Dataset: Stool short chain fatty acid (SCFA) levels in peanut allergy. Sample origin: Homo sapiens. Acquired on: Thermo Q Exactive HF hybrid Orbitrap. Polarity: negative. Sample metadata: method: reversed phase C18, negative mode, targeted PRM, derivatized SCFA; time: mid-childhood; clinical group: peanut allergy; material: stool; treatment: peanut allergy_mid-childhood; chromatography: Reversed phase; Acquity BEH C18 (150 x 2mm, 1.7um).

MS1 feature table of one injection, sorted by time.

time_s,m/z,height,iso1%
640,360.994,9.7e3,-
640,230.988,8.2e3,-
640,264.935,7.8e3,-
640,295.022,1.2e4,-
640,178.050,1.1e4,-
640,304.915,9.4e3,-
640,379.020,8.5e3,-
640,244.154,7.9e3,-
641,319.019,1.1e4,-
641,222.088,9.8e3,-
641,223.902,1.0e4,-
641,306.982,1.0e4,-
641,216.993,9.8e3,-
641,319.080,9.7e3,-
641,403.234,9.3e3,-
642,218.057,1.7e4,-
642,208.106,1.1e4,-
642,250.888,9.9e3,-
642,463.039,8.6e3,-
642,279.026,8.3e3,-
642,255.151,3.9e4,-
642,458.990,8.5e3,-
642,372.974,8.5e3,-
643,229.144,1.9e4,-
643,180.923,1.2e4,-
643,234.761,2.5e4,-
643,267.010,1.1e4,-
643,367.060,1.0e4,-
643,457.032,9.9e3,-
643,485.025,9.2e3,-
643,291.027,8.4e3,-
643,395.043,2.1e4,-
643,463.031,1.5e4,-
643,485.005,1.2e4,-
643,228.903,1.0e4,-
643,366.984,9.7e3,-
643,365.044,9.3e3,-
643,409.051,9.1e3,-
643,330.900,7.6e3,-
644,318.107,3.7e4,-
644,230.766,2.9e4,-
644,385.014,1.7e4,-
644,301.028,1.2e4,-
644,365.141,1.2e4,-
644,377.045,1.0e4,-
644,411.161,9.8e3,-
644,357.039,9.5e3,-
644,234.983,9.3e3,-
644,224.995,8.9e3,-
644,374.985,1.4e4,-
644,317.003,1.3e4,-
644,236.759,1.2e4,-
644,449.044,1.1e4,-
644,271.038,1.0e4,-
644,226.110,8.8e3,-
644,258.916,8.7e3,-
644,327.028,8.1e3,-
644,232.764,3.6e4,-
644,235.990,1.7e4,-
644,342.984,1.4e4,-
644,285.001,1.4e4,-
644,348.019,1.2e4,-
644,364.113,1.2e4,-
644,173.022,1.2e4,-
644,311.834,1.1e4,-
644,264.935,1.0e4,-
644,374.014,8.6e3,-
644,214.993,3.0e4,-
644,352.045,1.8e4,-
644,323.034,1.0e4,-
644,185.027,9.0e3,-
644,396.994,8.9e3,-
645,372.995,1.9e4,-
645,265.951,1.1e4,-
645,365.061,8.9e3,-
645,299.017,8.9e3,-
645,242.875,8.5e3,-
645,234.912,8.0e3,-
645,315.182,1.4e4,-
645,482.107,1.3e4,-
645,393.020,1.2e4,-
645,381.036,1.1e4,-
645,237.015,1.2e4,-
645,292.011,1.0e4,-
645,407.035,8.4e3,-
645,199.899,9.6e3,-
645,499.004,9.2e3,-
645,237.924,9.1e3,-
646,308.916,1.2e4,-
646,295.022,1.1e4,-
646,187.097,1.1e4,-
646,194.057,9.6e3,-
646,344.007,7.7e3,-
646,282.981,1.1e4,-
646,271.021,1.0e4,-
646,324.989,1.1e4,-
646,361.050,1.1e4,-
646,248.997,8.2e3,-
647,162.019,1.1e4,-
647,223.902,1.1e4,-
